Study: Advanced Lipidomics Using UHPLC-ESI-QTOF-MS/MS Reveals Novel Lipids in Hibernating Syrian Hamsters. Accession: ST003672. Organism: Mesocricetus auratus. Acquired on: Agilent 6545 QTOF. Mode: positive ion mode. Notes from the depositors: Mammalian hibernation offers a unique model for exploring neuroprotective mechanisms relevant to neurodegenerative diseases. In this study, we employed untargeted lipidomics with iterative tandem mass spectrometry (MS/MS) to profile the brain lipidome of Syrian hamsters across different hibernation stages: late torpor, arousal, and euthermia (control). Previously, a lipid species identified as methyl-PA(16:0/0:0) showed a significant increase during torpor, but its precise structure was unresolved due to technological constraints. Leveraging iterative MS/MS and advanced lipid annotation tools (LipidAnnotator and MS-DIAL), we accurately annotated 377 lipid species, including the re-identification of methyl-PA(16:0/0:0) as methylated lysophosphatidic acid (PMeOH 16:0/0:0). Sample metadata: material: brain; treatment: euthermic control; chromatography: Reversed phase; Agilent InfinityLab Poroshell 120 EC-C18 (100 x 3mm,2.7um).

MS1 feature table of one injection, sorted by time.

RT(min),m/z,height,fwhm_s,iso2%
1.00,411.285,1.2e3,17,-
1.00,483.305,1.1e3,16,-
1.00,485.321,1.0e3,19,-
1.00,395.285,9.3e2,4,-
1.00,311.221,8.6e2,8,-
1.00,293.210,7.8e2,20,-
1.00,424.285,7.6e2,24,-
1.00,336.224,7.0e2,11,-
1.02,437.264,1.5e3,9,-
1.02,158.092,1.4e3,27,-
1.02,421.268,1.3e3,5,-
1.02,405.204,1.3e3,12,-
1.02,252.123,8.4e2,76,-
1.02,396.239,7.7e2,7,-
1.02,407.219,7.6e2,11,-
1.04,430.243,4.0e3,4,-
1.04,357.274,2.0e3,6,-
1.05,176.123,4.7e3,33,-
1.05,400.301,9.3e2,9,-
1.07,281.138,4.4e3,4,-
1.07,189.160,2.0e3,25,-
1.07,584.337,8.6e2,12,-
1.07,355.259,8.6e2,11,-
1.09,489.296,6.9e3,4,9
1.09,460.269,3.5e3,4,-
1.09,453.168,3.2e3,4,-
1.09,135.081,2.8e3,4,-
1.09,397.200,2.0e3,7,-
1.09,574.337,1.9e3,4,-
1.09,560.330,1.9e3,9,-
1.09,295.118,1.7e3,4,-
1.09,562.337,1.7e3,5,-
1.09,548.321,1.5e3,4,-
1.09,516.331,1.5e3,4,-
1.09,384.296,1.5e3,24,-
1.09,524.277,1.3e3,12,-
1.09,502.282,1.2e3,7,-
1.09,488.299,1.1e3,4,-
1.09,511.282,1.1e3,4,-
1.09,107.086,8.4e2,13,-
1.09,394.262,7.5e2,23,-
1.10,144.927,1.6e3,59,-
1.10,429.293,6.9e2,20,-
1.12,449.264,2.0e3,5,-
1.12,199.990,1.0e3,42,-
1.12,119.994,8.3e2,4,-
1.14,327.232,5.2e3,11,-
1.14,599.390,3.2e3,4,-
1.14,387.286,2.2e3,14,-
1.14,300.201,1.9e3,7,-
1.14,423.285,1.9e3,24,-
1.14,383.200,1.8e3,11,-
1.14,180.903,1.5e3,37,-
1.15,367.224,1.4e3,18,-
1.15,373.269,1.4e3,7,-
1.15,400.295,1.0e3,8,-
1.15,265.216,9.7e2,10,-
1.15,228.269,8.1e2,4,-
1.15,424.279,7.8e2,11,-
1.17,371.290,3.4e3,5,-
1.17,301.217,1.8e3,6,-
1.17,369.274,1.3e3,13,-
1.17,277.216,1.3e3,8,-
1.17,500.278,1.2e3,9,-
1.17,202.886,8.6e2,47,-
1.17,333.244,7.8e2,18,-
1.19,319.227,2.8e3,4,-
1.19,377.280,2.0e3,4,-
1.19,427.316,1.2e3,22,-
1.19,507.367,8.9e2,14,-
1.19,211.144,7.5e2,80,-
1.19,252.159,7.2e2,17,-
1.19,388.316,7.2e2,11,-
1.19,192.138,6.9e2,187,-
1.20,449.301,2.4e3,12,-
1.22,554.345,2.7e3,9,-
1.22,454.347,2.3e3,223,-
1.22,295.226,2.0e3,7,-
1.22,353.279,1.4e3,10,-
1.22,272.259,1.3e3,6,-
1.22,408.276,7.3e2,4,-
1.24,538.350,5.8e3,5,-
1.24,433.305,2.5e3,8,-
1.24,536.335,2.3e3,12,-
1.24,478.293,2.1e3,7,-
1.24,512.298,1.9e3,8,-
1.24,339.232,1.2e3,10,-
1.24,451.316,9.1e2,19,-
1.24,240.233,7.6e2,6,-
1.24,534.282,6.9e2,9,-
1.25,384.276,2.8e3,6,-
1.25,401.348,2.3e3,5,-
1.25,343.224,2.2e3,10,-
1.25,305.303,1.9e3,28,-
1.25,494.288,1.7e3,10,-
1.25,383.268,1.5e3,3,-
1.25,496.303,1.3e3,7,-
1.25,357.243,9.0e2,13,-
1.25,329.267,7.6e2,8,-
1.25,368.273,7.3e2,8,-
1.27,303.232,5.5e3,10,-
1.27,130.087,2.0e3,51,-
1.27,409.307,1.6e3,8,-
1.27,373.236,1.4e3,20,-
1.27,315.232,1.0e3,12,-
1.27,119.050,8.8e2,26,-
1.27,359.200,8.2e2,10,-
1.27,518.286,7.0e2,11,-
1.29,371.290,3.0e3,5,-
1.29,403.316,2.6e3,18,-
1.29,230.248,1.7e3,6,-
1.29,401.279,1.5e3,10,-
1.29,223.064,1.5e3,3,-
1.29,147.114,1.4e3,38,-
1.29,388.311,8.5e2,7,-
1.30,331.227,2.0e3,11,-
1.30,407.290,1.9e3,18,-
1.30,178.123,1.5e3,163,-
1.30,333.242,1.4e3,14,-
1.30,384.773,8.3e2,5,-
1.30,335.230,7.1e2,8,-
1.32,417.276,1.3e3,10,-
1.35,391.270,4.1e3,5,25
1.35,384.296,1.3e3,236,-
1.35,400.353,9.2e2,4,-
1.35,316.284,7.4e2,6,-
1.37,251.237,1.1e3,6,-
1.37,183.138,1.1e3,5,-
1.37,431.291,9.3e2,16,-
1.39,297.242,6.8e3,5,-
1.39,279.232,5.3e3,8,-
1.39,355.296,5.2e3,5,-
1.39,349.237,2.3e3,32,-
1.39,335.198,1.3e3,5,-
1.39,378.267,1.2e3,4,-
1.39,455.349,9.9e2,14,-
1.39,321.239,7.8e2,25,-
1.39,400.292,7.7e2,22,-
1.40,419.287,1.3e3,11,-
1.40,226.134,1.3e3,165,-
1.40,383.219,9.2e2,7,-
1.42,362.289,1.6e3,8,-
1.42,414.320,1.5e3,6,-
1.42,367.245,1.0e3,18,-
1.42,140.002,8.6e2,80,-
1.42,415.321,8.1e2,13,-
1.44,351.252,9.3e2,17,-
1.44,427.311,9.3e2,6,-
1.44,387.322,8.6e2,8,-
1.45,319.225,3.7e3,11,-
1.45,385.305,1.6e3,8,-
1.45,449.302,9.4e2,6,-
1.45,277.216,7.0e2,12,-
1.47,475.339,6.6e3,5,9
1.47,428.254,2.8e3,4,-
1.47,370.201,2.2e3,4,-
1.47,439.268,1.5e3,5,-
1.49,288.253,1.4e3,5,-
1.49,381.183,1.1e3,3,-
1.49,325.221,1.0e3,21,-
1.50,343.227,4.8e3,5,-
1.50,359.222,1.7e3,4,38
1.50,365.209,1.7e3,5,-
1.50,400.350,9.3e2,7,-
1.50,522.320,7.3e2,19,-
1.52,176.138,1.3e3,129,-
1.52,305.001,1.2e3,75,-
1.52,405.275,1.2e3,17,-
1.52,713.421,1.1e3,5,-
1.52,471.321,1.0e3,4,-
1.52,463.315,6.9e2,56,-
1.53,331.263,1.2e3,11,-
1.53,381.311,7.1e2,16,-
1.55,336.311,1.3e3,6,-
1.55,515.348,1.0e3,6,-
1.55,256.300,9.1e2,7,-
1.55,124.025,8.0e2,26,-
1.57,319.283,1.0e3,5,-
1.58,469.393,1.1e3,14,-
1.58,460.294,8.5e2,4,-
1.58,427.316,7.9e2,11,-
1.58,391.350,7.7e2,57,-
1.58,386.300,7.0e2,6,-
1.60,417.336,8.5e2,9,-
1.60,363.309,7.1e2,10,-
1.62,149.023,2.5e3,9,-
1.63,341.263,2.8e3,79,-
1.65,596.355,2.2e3,4,-
1.65,592.264,2.1e3,5,-
1.65,614.246,1.1e3,4,-
1.65,353.269,7.6e2,9,-
1.65,284.889,7.3e2,68,-
1.67,357.300,2.4e3,7,-
1.67,603.292,1.5e3,4,-
1.67,610.372,1.1e3,4,-
1.67,429.332,1.1e3,14,-
1.67,670.391,8.9e2,5,-
1.68,684.407,1.5e3,5,-
1.68,273.185,1.1e3,13,-
1.68,489.368,8.3e2,6,-
